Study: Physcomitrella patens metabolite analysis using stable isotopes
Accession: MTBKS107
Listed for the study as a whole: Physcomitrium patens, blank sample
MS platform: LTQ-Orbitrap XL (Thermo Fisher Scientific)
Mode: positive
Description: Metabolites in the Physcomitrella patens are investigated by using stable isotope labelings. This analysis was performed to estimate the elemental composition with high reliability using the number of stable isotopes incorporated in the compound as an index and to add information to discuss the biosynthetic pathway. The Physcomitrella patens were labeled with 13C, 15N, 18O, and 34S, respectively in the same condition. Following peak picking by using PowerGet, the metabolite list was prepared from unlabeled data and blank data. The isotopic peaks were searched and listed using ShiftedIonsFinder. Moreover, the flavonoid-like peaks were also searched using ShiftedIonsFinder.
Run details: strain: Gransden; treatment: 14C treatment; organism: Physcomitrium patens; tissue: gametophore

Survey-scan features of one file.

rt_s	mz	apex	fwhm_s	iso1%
1355	439.201	1.1e5	10	-
1355	393.176	5.8e4	12	-
1355	394.179	5.6e4	10	-
1355	410.202	5.3e4	12	-
1355	440.204	5.3e4	12	-
1355	605.261	4.1e4	10	50
1355	403.160	4.0e4	10	-
1355	439.237	4.0e4	12	46
1355	411.206	3.9e4	12	-
1355	404.163	3.2e4	10	-
1357	171.149	1.5e5	24	-
1357	438.234	5.0e4	12	-
1357	475.218	3.4e4	10	-
1357	476.221	3.3e4	10	-
1360	440.249	1.6e5	10	-
1360	441.253	1.5e5	10	-
1360	442.256	9.1e4	10	39
1360	231.050	4.1e4	12	-
1360	232.053	3.9e4	10	-
1360	249.060	3.6e4	12	-
1360	445.171	3.4e4	10	-
1360	460.172	3.2e4	10	-
1362	182.985	1.8e5	69	6
1362	232.980	1.2e5	15	4
1362	141.958	8.0e4	1039	-
1364	181.122	6.4e4	12	-
1364	182.126	4.1e4	12	-
1367	321.217	2.3e5	12	-
1367	322.221	1.7e5	12	-
1367	158.003	1.1e5	20	6
1367	323.224	1.1e5	12	-
1369	384.187	1.3e5	10	-
1369	635.271	1.2e5	15	56
1369	385.190	1.2e5	10	42
1369	404.155	5.7e4	10	-
1369	324.227	5.2e4	12	-
1369	405.159	4.7e4	10	-
1369	367.160	4.5e4	7	-
1369	368.163	4.2e4	7	-
1372	406.189	3.0e4	12	-
1374	145.122	5.9e4	14	-
1374	405.185	2.9e4	12	-
1376	395.182	2.3e5	12	32
1376	447.095	6.7e4	9	-
1376	448.098	5.9e4	9	35
1376	375.165	3.6e4	9	-
1379	412.181	6.3e4	10	-
1379	413.185	4.8e4	10	-
1379	203.121	3.8e4	12	-
1381	182.985	1.8e5	181	-
1381	171.149	1.4e5	104	-
1381	199.975	5.7e4	876	-
1381	306.191	3.7e4	19	15
1381	667.261	3.2e4	22	51
1384	430.171	5.6e4	10	-
1384	431.174	4.6e4	10	-
1386	542.268	4.0e4	11	56
1388	395.182	2.2e5	11	36
1388	412.209	2.1e5	11	39
1388	145.122	6.6e4	11	-
1388	367.274	4.4e4	9	-
1388	555.292	3.1e4	11	-
1388	448.098	3.1e4	11	-
1391	195.149	3.4e4	10	-
1394	366.248	1.4e5	9	-
1394	367.252	6.6e4	9	-
1394	379.233	4.9e4	9	42
1394	368.255	3.4e4	11	-
1396	376.223	1.8e5	9	-
1396	377.226	1.4e5	9	-
1396	378.230	7.5e4	9	-
1398	397.198	2.4e5	9	39
1398	377.181	1.1e5	9	-
1398	378.184	1.1e5	7	-
1398	412.218	6.5e4	9	-
1398	413.221	5.8e4	9	-
1398	379.187	4.8e4	9	41
1398	414.225	3.1e4	9	-
1400	764.361	5.5e4	8	-
1400	765.364	5.3e4	8	-
1400	766.367	5.0e4	8	65
1400	576.302	4.7e4	25	-
1400	577.305	4.0e4	14	58
1400	405.185	4.0e4	8	-
1400	763.358	3.9e4	8	-
1400	541.265	3.9e4	25	-
1400	406.188	3.5e4	8	-
1402	451.200	1.5e5	10	-
1402	450.197	1.2e5	10	-
1402	452.204	1.1e5	9	-
1402	416.163	8.4e4	10	-
1402	453.207	6.5e4	10	47
1402	417.167	6.0e4	10	-
1402	434.174	5.7e4	10	-
1402	415.160	5.6e4	10	-
1402	433.170	3.7e4	10	-
1402	435.177	3.7e4	10	-
1402	418.170	2.9e4	10	-
1404	621.255	6.7e4	10	-
1404	440.213	6.0e4	36	-
1404	441.216	4.8e4	36	-
1404	622.258	4.5e4	8	56
1404	617.260	4.4e4	14	52
1406	1122.071	1.1e5	13	87
1406	1121.870	1.0e5	9	65
1408	1122.672	1.2e5	9	79
1408	1122.474	1.0e5	11	97
1408	458.210	7.7e4	9	-
1408	457.206	7.6e4	9	-
1408	1123.275	7.5e4	9	50
1408	492.244	6.2e4	9	-
1408	493.247	5.1e4	9	-
1408	459.213	4.5e4	9	-
1408	1128.857	3.8e4	9	81
1408	460.216	3.6e4	7	33
1408	494.250	3.3e4	9	51
1410	1116.468	1.9e5	9	-
1410	1116.268	1.7e5	7	-
1410	1115.464	1.6e5	7	-
1410	1114.663	1.5e5	7	93
1410	1115.063	1.3e5	9	91
1410	1114.863	1.3e5	9	104
1410	101.107	1.1e5	9	-
1410	183.189	1.0e5	9	-
1410	183.184	8.4e4	20	-
1410	1114.462	6.5e4	9	-
1410	319.644	5.7e4	7	65
1410	124.275	4.4e4	9	-
1410	124.387	4.3e4	7	-
1410	1123.296	4.2e4	7	-
1410	124.320	4.1e4	7	-
1410	1129.258	4.1e4	7	81
1410	1395.835	4.0e4	7	109
1410	124.297	3.9e4	9	-
1410	124.364	3.8e4	9	-
1410	124.253	3.8e4	7	-
1410	1130.060	3.8e4	7	49
1410	1128.657	3.7e4	5	94
1410	124.342	3.4e4	9	-
1410	124.186	3.3e4	7	-
1410	320.647	3.3e4	7	-
1410	124.454	3.1e4	7	-
1410	124.431	3.0e4	9	-
1410	124.208	3.0e4	7	-
1410	124.409	2.9e4	7	-
1411	1115.264	1.3e5	9	-
1411	183.181	7.9e4	7	-
1411	183.191	6.3e4	11	-
1411	428.360	5.9e4	7	-
1411	102.091	4.8e4	513	-
1411	183.178	4.3e4	11	-
1411	183.194	4.1e4	7	-
1411	183.195	3.5e4	9	-
1413	321.217	4.0e4	9	-
1413	322.220	3.9e4	9	-
1413	637.252	3.2e4	11	49
1413	493.320	3.1e4	8	-
1415	654.276	1.6e5	10	-
1415	655.279	1.1e5	10	63
1415	492.317	4.7e4	8	-
1417	1104.267	1.4e5	8	73
1417	1104.468	1.3e5	8	58
1417	1104.067	1.2e5	8	86
1417	1104.870	1.2e5	10	53
1417	1104.669	1.1e5	8	71
1417	1103.465	1.1e5	8	-
1417	1103.665	9.2e4	12	-
1417	1103.265	8.9e4	8	-
1417	1103.867	8.6e4	8	-
1417	354.176	6.4e4	10	-
1417	1102.863	6.4e4	8	-
1417	1103.063	6.1e4	8	-
1417	1102.662	5.6e4	8	-
1417	1102.461	4.7e4	8	-
1417	199.029	4.3e4	639	-
1417	1101.857	3.1e4	6	-
1419	467.195	7.9e4	9	-
1419	355.179	7.0e4	10	-
1419	466.192	6.2e4	10	-
1419	468.199	5.0e4	9	47
1419	356.182	4.3e4	9	-
1421	364.233	3.3e4	12	-
1424	494.242	2.1e5	10	-
1424	208.141	2.0e5	10	-
1424	225.148	1.9e5	10	-
1424	476.212	1.5e5	10	-
1424	518.260	1.3e5	10	-
1424	519.263	1.2e5	10	-
1424	495.245	1.2e5	10	50
1424	209.145	1.0e5	8	-
1424	226.152	9.6e4	10	-
1424	520.267	9.0e4	8	52
1424	477.215	7.9e4	10	-
1424	569.151	7.8e4	8	55
1424	568.148	7.2e4	10	-
1424	455.192	4.9e4	8	-
1424	478.219	4.6e4	8	44
1424	179.143	4.4e4	8	-
1424	456.195	4.4e4	8	-
1424	210.148	4.0e4	10	-
1424	457.198	3.4e4	8	-
1424	227.155	3.3e4	10	-
1424	231.050	3.2e4	10	-
1426	426.234	1.9e5	11	-
1426	427.237	1.7e5	11	42
1426	391.196	1.0e5	11	-
1426	409.207	1.0e5	24	-
1426	410.210	9.7e4	24	-
1426	392.200	8.1e4	13	-
1426	411.214	4.5e4	26	-
1426	393.203	4.4e4	9	42
1426	155.107	4.3e4	21	-
1427	182.186	1.0e5	7	-
1427	182.195	7.4e4	9	-
1429	158.003	1.4e5	68	-
1429	365.612	7.7e4	20	40
1429	345.099	7.0e4	27	-
1429	426.369	6.8e4	7	26
1429	635.289	5.9e4	10	28
1429	654.305	5.8e4	27	-
1429	353.316	5.2e4	9	-
1429	318.139	5.0e4	9	57
1429	399.350	3.2e4	7	-
1429	346.102	3.1e4	31	-
1429	635.296	3.0e4	11	55
1429	636.257	2.9e4	10	-
1431	437.175	3.6e4	9	-
1431	182.197	3.6e4	9	-
1431	438.178	3.0e4	7	-
1432	453.216	5.4e4	17	-
1432	436.172	3.6e4	9	-
1434	374.145	2.4e5	9	-
1434	375.148	2.0e5	9	-
1434	652.298	1.2e5	27	60
1434	376.151	9.0e4	9	36
1434	452.213	5.7e4	13	-
1434	656.312	3.7e4	25	-
1434	454.220	3.4e4	15	-
1434	452.064	3.0e4	9	-
1436	680.329	1.4e5	23	62
1436	683.340	6.2e4	23	-
1436	655.308	4.8e4	25	-
1436	684.343	4.5e4	19	69
1436	345.601	4.3e4	23	-
1436	366.114	3.8e4	25	-
1436	657.315	3.0e4	23	-
1438	217.147	3.7e4	17	-
1438	468.199	3.6e4	10	46
1438	548.189	3.0e4	10	-
1440	251.185	5.7e4	24	14
1440	395.191	3.7e4	10	-
1440	396.195	3.1e4	10	-
1446	241.204	9.2e4	9	32
1449	390.167	1.8e5	9	-
1449	391.170	9.1e4	9	-
1449	392.174	4.1e4	9	-
1449	417.195	3.5e4	9	-
1449	416.191	3.2e4	9	-
1451	651.266	1.2e5	23	50
1453	378.177	3.0e4	9	-
1455	158.003	1.4e5	20	-
1455	498.255	9.0e4	12	-
1455	499.258	4.9e4	12	42
1455	463.217	3.2e4	16	-
1458	481.228	4.2e4	9	-
1460	617.260	4.1e4	12	50
1460	469.211	3.3e4	9	-
1460	468.207	3.2e4	12	-
1465	454.200	2.4e5	9	42
1467	158.003	1.3e5	38	-
1467	247.202	3.5e4	11	-
1467	202.144	3.4e4	11	-
1469	1119.278	4.1e4	21	79
1469	1118.476	4.0e4	17	101
1469	1118.877	3.9e4	18	89
1469	1117.673	3.0e4	18	-
1472	461.238	9.2e4	9	-
1472	462.242	7.1e4	9	-
1472	478.265	4.5e4	9	-
1472	1119.679	4.3e4	16	68
1472	463.245	3.9e4	9	48
1472	1118.074	3.8e4	16	111
1472	479.268	3.8e4	9	44
1472	1117.874	3.4e4	18	-
1474	1117.473	3.4e4	13	-
1474	1118.276	3.4e4	18	-
1482	318.139	1.5e5	9	61
1482	643.298	8.8e4	22	43
1482	319.644	6.1e4	9	-
1482	320.146	4.3e4	9	27
1482	346.102	2.9e4	9	-
1482	320.648	2.9e4	9	40
1484	365.612	7.5e4	22	71
1485	571.087	1.3e5	9	52
1485	366.616	4.3e4	14	76
1485	656.311	3.4e4	20	-
1487	652.298	1.0e5	20	63
1487	655.308	4.9e4	16	-
1487	429.231	3.4e4	9	-
1487	428.228	3.3e4	9	-
1487	685.346	3.0e4	20	-
1489	171.149	1.4e5	49	-
1493	310.111	9.1e4	9	-
1493	345.099	7.1e4	20	-
1493	683.339	6.0e4	20	-
1493	345.601	5.3e4	20	68
1493	311.115	5.2e4	9	-
1493	346.604	2.9e4	22	-
1494	680.329	1.5e5	20	68
1494	309.108	1.1e5	9	-
1494	689.191	7.2e4	13	62
1494	684.343	5.0e4	19	-
1500	621.256	6.7e4	23	53
1503	422.670	4.1e4	9	79
1512	733.327	1.1e5	10	-
1512	732.324	1.1e5	10	-
1512	734.330	9.1e4	10	-
1512	735.334	7.2e4	10	-
1512	736.337	5.7e4	10	61
1520	557.259	9.1e4	12	-
1520	558.262	6.6e4	12	-
1520	559.266	4.3e4	12	-
1520	560.269	3.5e4	10	-
1524	460.217	2.4e5	14	-
1527	475.236	1.9e5	17	-
1527	474.233	1.6e5	14	-
1527	191.143	1.5e5	10	-
1527	476.240	1.4e5	17	-
1527	461.220	1.4e5	14	47
1527	477.243	9.0e4	17	51
1527	192.146	8.4e4	10	-
1527	503.268	8.3e4	12	-
1527	440.199	6.5e4	10	-
1527	502.264	6.4e4	12	-
1527	504.271	5.9e4	12	-
1527	439.196	5.2e4	10	-
1527	553.156	5.2e4	12	-
1527	441.203	4.3e4	10	-
1527	505.274	4.3e4	12	46
1527	552.152	4.2e4	12	-
1527	193.150	4.2e4	10	-
1527	554.159	3.1e4	12	-
1527	249.060	2.9e4	10	-
1534	539.248	5.2e4	9	-
1534	540.252	4.4e4	9	-
1534	291.195	3.8e4	12	-
1536	258.242	1.3e5	9	17
1543	651.266	1.6e5	12	47
1543	493.211	5.7e4	10	-
1543	492.207	4.2e4	10	-
1543	494.214	4.0e4	10	-
1548	158.003	1.2e5	19	-
1548	171.149	1.2e5	17	-
1551	477.252	2.1e5	10	-
1551	476.249	2.1e5	10	-
1551	478.255	1.5e5	10	-
1551	479.259	9.4e4	10	48
1551	460.225	8.8e4	10	-
1551	459.222	8.6e4	10	-
1551	461.229	7.0e4	10	-
1551	442.215	5.2e4	10	-
1551	441.212	4.8e4	10	-
1551	462.232	3.7e4	10	-
1551	443.218	3.4e4	10	-
1562	182.985	1.6e5	23	-
1562	633.255	3.8e4	12	46
1562	476.212	3.2e4	12	-
1565	158.003	1.4e5	52	-
1565	557.278	4.3e4	12	-
1565	584.306	3.8e4	12	-
1565	585.309	3.1e4	9	-
1567	186.956	1.4e5	253	4
1567	539.248	1.1e5	12	-
1567	158.961	1.0e5	309	4
1567	540.252	9.2e4	12	-
1567	541.255	6.8e4	12	-
1567	515.248	6.2e4	9	-
1567	556.275	5.8e4	12	-
1567	199.988	4.8e4	406	-
1567	542.259	4.8e4	12	-
1567	532.275	4.6e4	9	-
1567	516.252	3.7e4	9	50
1567	543.262	3.1e4	12	-
1567	558.282	3.1e4	12	-
1572	475.236	3.7e4	14	-
1572	474.233	3.5e4	14	-
1572	476.240	3.4e4	12	-
1579	163.133	2.3e5	7	12
1581	208.190	6.2e4	12	10
1584	539.248	8.2e4	12	-
1584	540.252	7.3e4	12	-
1584	542.259	5.5e4	14	-
1584	180.159	4.1e4	12	-
1584	543.263	3.4e4	14	-
1584	107.070	3.4e4	12	-
1589	182.985	1.5e5	22	-
1589	651.266	1.2e5	12	55
1589	557.259	7.1e4	12	-
1589	558.262	5.0e4	12	-
1589	559.266	3.3e4	12	-
